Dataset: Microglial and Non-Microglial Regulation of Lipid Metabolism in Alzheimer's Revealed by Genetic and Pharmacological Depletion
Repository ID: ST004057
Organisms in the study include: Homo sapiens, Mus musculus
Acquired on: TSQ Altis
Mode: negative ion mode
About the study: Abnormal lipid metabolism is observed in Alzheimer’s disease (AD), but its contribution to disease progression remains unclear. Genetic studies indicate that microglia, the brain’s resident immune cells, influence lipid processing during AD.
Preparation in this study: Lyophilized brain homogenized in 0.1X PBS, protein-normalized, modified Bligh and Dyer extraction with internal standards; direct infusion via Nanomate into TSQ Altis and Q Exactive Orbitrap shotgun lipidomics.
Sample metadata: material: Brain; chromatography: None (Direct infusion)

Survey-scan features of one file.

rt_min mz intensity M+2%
0.04 650.5 1.3e4 -
0.04 672.3 9.4e3 -
0.05 732.4 3.0e4 -
0.05 997.2 2.3e4 -
0.05 699.5 2.3e4 -
0.07 664.5 1.2e4 -
0.07 651.6 9.4e3 -
0.07 618.5 6.6e3 -
0.08 654.1 1.6e4 -
0.08 666.3 9.3e3 -
0.08 644.9 9.0e3 -
0.09 713.5 2.1e4 -
0.11 700.6 4.3e4 -
0.12 652.0 1.7e4 -
0.13 622.2 5.9e4 -
0.13 616.1 3.8e4 -
0.13 624.9 3.0e4 -
0.13 976.0 2.6e4 -
0.13 695.1 2.2e4 -
0.13 643.2 2.2e4 -
0.13 995.8 2.2e4 -
0.13 633.6 2.2e4 -
0.13 616.7 2.0e4 -
0.13 624.1 1.9e4 -
0.13 611.6 1.6e4 -
0.13 632.6 8.2e3 -
0.15 919.4 5.0e4 -
0.15 980.7 3.6e4 -
0.15 712.7 2.3e4 -
0.15 642.5 1.0e4 -
0.15 695.7 1.0e4 -
0.15 610.0 9.4e3 -
0.15 668.1 8.6e3 -
0.16 992.9 2.8e4 -
0.16 831.2 2.7e4 -
0.16 672.3 1.9e4 -
0.17 813.8 3.6e4 -
0.17 999.4 2.7e4 -
0.17 948.7 2.5e4 -
0.17 646.2 1.6e4 -
0.17 614.8 9.1e3 -
0.17 639.7 6.2e3 -
0.19 692.3 3.2e4 -
0.19 670.2 1.9e4 -
0.19 621.2 1.8e4 -
0.20 973.2 3.1e4 -
0.20 629.2 2.2e4 -
0.20 953.5 2.2e4 -
0.20 692.0 1.4e4 -
0.21 618.2 5.2e4 -
0.21 718.8 2.8e4 -
0.21 631.1 2.8e4 -
0.21 683.7 2.6e4 -
0.21 650.8 1.6e4 -
0.21 668.4 7.2e3 -
0.21 676.8 6.1e3 -
0.23 988.8 2.9e4 -
0.23 689.4 2.4e4 -
0.23 731.7 1.9e4 -
0.23 661.3 1.6e4 -
0.23 636.9 1.1e4 -
0.24 826.9 3.3e4 -
0.24 681.3 2.8e4 -
0.24 959.6 2.1e4 -
0.24 610.3 1.4e4 -
0.24 648.0 7.5e3 -
0.25 909.1 2.7e4 -
0.25 629.8 2.2e4 -
0.25 739.9 1.6e4 -
0.25 663.0 1.2e4 -
0.25 640.6 9.7e3 -
0.25 669.0 7.6e3 -
0.27 657.3 3.2e4 -
0.27 624.3 2.8e4 -
0.27 802.1 2.4e4 -
0.27 743.1 2.0e4 -
0.27 603.8 1.8e4 -
0.27 785.6 1.7e4 -
0.27 632.4 1.6e4 -
0.27 829.2 1.5e4 -
0.27 703.2 1.4e4 -
0.27 635.0 1.3e4 -
0.27 671.8 1.2e4 -
0.28 762.1 5.3e4 -
0.28 953.0 2.7e4 -
0.28 759.5 2.0e4 -
0.28 676.2 2.0e4 -
0.28 698.4 1.6e4 -
0.28 691.5 1.1e4 -
0.28 641.0 1.1e4 -
0.29 608.2 6.1e4 -
0.29 615.2 5.5e4 -
0.29 614.3 4.8e4 -
0.29 870.8 3.9e4 -
0.29 607.3 2.5e4 -
0.29 612.1 2.4e4 -
0.29 642.9 1.7e4 -
0.29 657.7 1.4e4 -
0.29 667.0 1.4e4 -
0.29 696.8 1.3e4 -
0.29 695.8 1.3e4 -
0.29 731.1 1.2e4 -
0.29 630.6 1.2e4 -
0.29 653.4 1.2e4 -
0.29 652.4 1.2e4 -
0.29 668.1 1.1e4 -
0.29 633.9 9.4e3 -
0.31 987.2 5.5e4 -
0.31 905.8 2.7e4 -
0.31 682.7 1.8e4 -
0.32 711.5 2.8e4 -
0.32 691.0 1.8e4 -
0.32 633.0 1.1e4 -
0.32 639.8 6.9e3 -
0.33 755.9 2.9e4 -
0.33 754.2 2.3e4 -
0.33 799.3 2.0e4 -
0.33 654.5 1.7e4 -
0.33 957.0 1.4e4 -
0.33 666.4 1.0e4 -
0.35 959.5 4.0e4 -
0.35 958.2 3.3e4 -
0.35 671.4 2.2e4 -
0.35 998.4 2.0e4 -
0.35 655.3 1.8e4 -
0.35 653.0 1.3e4 -
0.36 605.3 4.9e4 -
0.36 613.8 2.1e4 -
0.36 800.9 1.7e4 -
0.36 648.4 1.3e4 -
0.37 906.3 4.8e4 -
0.37 602.5 3.3e4 -
0.37 629.5 2.3e4 -
0.37 971.8 2.3e4 -
0.37 935.1 2.1e4 -
0.37 945.1 2.0e4 -
0.37 615.8 1.4e4 -
0.37 733.3 1.2e4 -
0.39 887.7 5.0e4 -
0.39 754.8 4.4e4 -
0.39 884.9 3.7e4 -
0.39 953.4 3.1e4 -
0.39 773.2 2.8e4 -
0.39 696.4 1.7e4 -
0.39 618.8 1.5e4 -
0.39 705.9 9.0e3 -
0.40 776.4 4.1e4 -
0.40 670.9 2.4e4 -
0.40 697.9 2.1e4 -
0.40 714.2 1.9e4 -
0.40 623.3 1.8e4 -
0.41 637.3 7.3e4 -
0.41 634.2 6.6e4 -
0.41 642.3 6.3e4 -
0.41 626.3 5.8e4 -
0.41 625.3 4.8e4 -
0.41 633.3 4.6e4 -
0.41 894.0 4.3e4 -
0.41 641.2 4.3e4 -
0.41 639.0 4.2e4 -
0.41 682.3 4.0e4 -
0.41 680.5 3.7e4 -
0.41 665.0 2.7e4 -
0.41 650.3 2.5e4 -
0.41 640.4 2.5e4 -
0.41 707.2 1.5e4 -
0.41 611.3 1.4e4 -
0.41 621.3 1.3e4 -
0.43 931.5 2.9e4 -
0.43 970.0 2.9e4 -
0.44 977.0 3.0e4 -
0.44 803.1 2.4e4 -
0.44 949.0 2.3e4 -
0.44 622.2 1.8e4 -
0.44 705.0 1.8e4 -
0.44 733.0 1.7e4 -
0.44 674.5 1.1e4 -
0.45 726.0 3.6e4 -
0.47 888.3 9.6e4 -
0.47 934.6 4.6e4 -
0.47 716.8 3.6e4 -
0.47 785.9 3.3e4 -
0.47 801.7 1.5e4 -
0.48 986.2 3.9e4 -
0.48 653.0 3.8e4 -
0.48 631.1 2.9e4 -
0.48 737.0 2.6e4 -
0.48 740.3 2.4e4 -
0.48 799.0 1.9e4 -
0.48 623.0 1.6e4 -
0.49 672.8 3.0e4 -
0.49 939.1 2.8e4 -
0.49 658.1 2.5e4 -
0.49 665.1 1.9e4 -
0.49 610.9 1.5e4 -
0.51 645.5 1.9e4 -
0.52 639.8 2.9e4 -
0.52 654.9 2.4e4 -
0.52 621.9 1.6e4 -
0.53 871.6 2.8e4 -
